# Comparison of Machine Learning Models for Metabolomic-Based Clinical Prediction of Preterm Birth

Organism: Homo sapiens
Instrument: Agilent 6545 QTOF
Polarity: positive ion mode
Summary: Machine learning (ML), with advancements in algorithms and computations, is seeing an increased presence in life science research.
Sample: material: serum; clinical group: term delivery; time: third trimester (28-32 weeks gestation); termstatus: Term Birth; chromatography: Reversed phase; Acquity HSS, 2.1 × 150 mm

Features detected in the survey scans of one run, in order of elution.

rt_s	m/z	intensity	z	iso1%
728	399.307	6.0e2	-	-
729	124.087	1.2e3	-	-
730	105.953	8.6e2	-	-
730	123.092	1.8e3	-	-
730	146.980	3.5e3	-	-
730	103.955	2.1e3	-	-
731	134.118	1.0e3	-	-
732	385.167	3.5e3	1	21
732	329.247	1.4e3	-	-
732	441.202	1.4e3	1	23
734	373.210	1.8e3	1	28
734	509.380	1.0e3	1	33
734	333.276	8.8e2	-	-
734	336.250	6.6e2	-	-
735	495.568	1.4e3	-	-
735	353.181	7.5e2	-	-
735	140.068	5.6e2	-	-
735	313.147	5.2e2	-	-
735	311.150	1.5e3	-	-
736	352.177	3.5e3	-	-
736	354.173	1.3e3	-	-
736	535.396	5.8e2	-	-
736	379.137	5.2e2	-	-
737	525.349	7.7e2	-	-
739	180.138	5.2e2	-	-
740	520.580	5.8e2	-	-
741	349.210	1.2e3	1	25
741	305.246	2.3e3	1	21
741	429.153	8.1e2	-	-
742	365.160	6.0e2	-	-
742	535.396	9.4e2	-	-
742	417.198	6.1e2	-	-
742	508.580	5.2e2	-	-
743	100.112	1.1e3	-	-
744	381.203	1.1e3	-	-
745	162.905	7.6e2	-	-
745	115.964	6.5e2	-	-
745	98.961	2.7e3	-	-
746	683.365	1.3e3	-	-
746	140.995	1.0e3	-	-
746	126.967	6.9e2	-	-
746	143.959	2.8e3	-	-
746	99.969	1.3e3	-	-
746	100.956	9.4e2	-	-
746	139.987	8.3e2	-	-
746	85.941	5.0e2	-	-
747	145.955	1.1e3	-	-
747	114.956	5.1e2	-	-
748	405.154	9.0e2	-	-
748	340.165	8.6e2	-	-
748	727.274	1.3e3	1	29
748	568.565	6.4e2	1	51
748	341.158	6.0e2	-	-
749	437.192	8.2e2	-	-
749	343.221	7.1e2	-	-
749	463.338	2.8e3	1	31
749	559.395	1.4e3	1	42
749	511.335	1.1e3	1	24
749	507.364	8.0e2	-	-
749	393.198	6.8e2	-	-
749	491.369	6.7e2	-	-
749	376.318	5.8e2	-	-
749	581.377	5.2e2	-	-
749	339.162	3.5e3	-	-
749	557.378	2.2e3	1	31
749	489.354	2.1e3	1	26
749	513.353	1.9e3	1	31
749	561.411	1.2e3	1	33
749	461.323	8.6e2	-	-
749	303.153	7.5e2	-	-
749	274.273	7.2e2	-	-
749	515.368	6.7e2	-	-
749	266.172	6.6e2	-	-
749	579.359	6.5e2	-	-
749	325.210	6.3e2	-	-
749	353.265	6.2e2	-	-
749	707.374	5.7e2	-	-
749	533.379	5.6e2	-	-
750	140.068	1.6e3	-	-
750	90.976	1.1e3	-	-
750	485.321	1.1e3	1	32
750	281.247	7.0e2	-	-
750	475.338	6.3e2	-	-
750	531.362	1.9e3	1	30
750	487.338	1.7e3	1	31
750	553.344	5.9e2	-	-
751	635.483	5.9e2	-	-
752	381.203	7.7e2	-	-
754	477.354	1.0e3	1	25
755	143.959	2.2e3	-	-
755	139.987	9.7e2	-	-
756	98.961	2.0e3	-	-
756	548.611	5.0e2	-	-
756	126.967	5.7e2	-	-
757	100.956	9.0e2	-	-
757	535.396	1.5e3	1	31
757	114.956	5.2e2	-	-
757	350.211	1.4e3	-	-
758	186.981	1.6e3	-	-
758	145.955	9.1e2	-	-
758	243.884	7.6e2	-	-
759	140.995	8.3e2	-	-
761	99.969	1.1e3	-	-
762	284.910	5.4e2	-	-
762	554.370	6.5e2	-	-
764	363.182	1.8e3	1	21
768	408.307	9.9e2	-	-
771	430.913	5.3e2	-	-
772	414.326	5.3e2	-	-
773	469.388	2.2e3	1	32
773	514.445	1.7e3	1	29
773	521.418	8.6e2	-	-
776	431.383	1.0e3	-	-
776	584.487	8.0e2	-	-
776	559.129	6.0e2	-	-
777	424.281	5.6e2	-	-
777	535.333	8.6e2	-	-
777	250.177	7.4e2	-	-
777	513.352	3.7e3	1	25
777	408.307	3.5e3	1	22
777	541.385	1.1e3	1	29
777	605.375	1.0e3	1	30
778	559.393	1.9e3	1	31
778	581.376	7.4e2	-	-
778	543.400	5.5e2	-	-
778	489.354	1.5e3	1	31
778	90.976	2.0e3	-	-
778	586.502	1.1e3	1	31
778	511.335	8.5e2	-	-
778	675.378	6.7e2	-	-
778	107.966	6.7e2	-	-
778	535.395	5.2e2	-	-
778	579.401	5.1e2	-	-
779	266.172	8.7e2	-	-
779	537.351	8.4e2	1	32
779	158.964	2.2e3	-	-
779	515.369	2.0e3	1	28
779	493.325	8.5e2	1	34
780	140.068	9.6e2	-	-
780	539.367	6.8e2	-	-
780	517.384	6.7e2	-	-
780	294.938	6.6e2	-	-
781	395.219	2.2e3	1	21
783	103.955	1.4e3	-	-
783	143.958	9.0e2	-	-
783	105.953	5.2e2	-	-
783	460.269	5.1e2	-	-
784	184.986	1.9e3	-	-
784	514.445	1.0e3	1	34
784	98.961	8.4e2	-	-
784	186.981	7.5e2	-	-
784	146.980	2.1e3	-	-
784	99.969	5.9e2	-	-
786	406.328	2.2e3	1	22
786	443.310	1.7e3	1	24
786	465.291	5.9e2	-	-
786	489.354	1.3e3	1	25
786	535.333	1.1e3	1	30
786	617.473	9.5e2	1	36
786	543.400	5.3e2	-	-
786	511.336	5.3e2	-	-
787	493.325	8.9e2	-	-
787	216.923	8.0e2	-	-
787	90.976	1.7e3	-	-
787	615.458	1.1e3	1	41
787	437.192	7.5e2	-	-
787	457.325	6.7e2	-	-
787	427.151	6.6e2	-	-
787	515.367	5.9e2	-	-
787	611.425	5.8e2	-	-
787	557.378	1.9e3	1	27
787	589.442	1.3e3	1	33
788	243.941	7.5e2	-	-
788	541.384	6.3e2	-	-
788	579.359	6.0e2	-	-
788	639.455	5.1e2	-	-
788	607.391	3.2e3	1	31
788	514.355	1.3e3	-	-
788	463.374	7.1e2	-	-
788	561.411	6.3e2	-	-
788	675.378	5.8e2	-	-
788	539.367	5.2e2	-	-
788	523.359	5.1e2	-	-
788	558.472	5.1e2	-	-
788	140.068	1.3e3	-	-
788	495.340	5.2e2	-	-
788	685.433	5.1e2	-	-
790	339.182	8.3e2	-	-
791	380.208	2.7e3	1	22
791	407.169	5.7e2	-	-
792	517.385	8.6e2	-	-
795	460.268	5.7e2	-	-
802	122.096	5.6e2	-	-
809	409.234	5.4e2	-	-
812	124.087	1.1e3	-	-
815	203.931	5.4e2	-	-
831	365.135	9.7e2	-	-
832	245.880	5.8e2	-	-
833	494.565	5.3e2	-	-
834	522.596	1.0e3	-	-
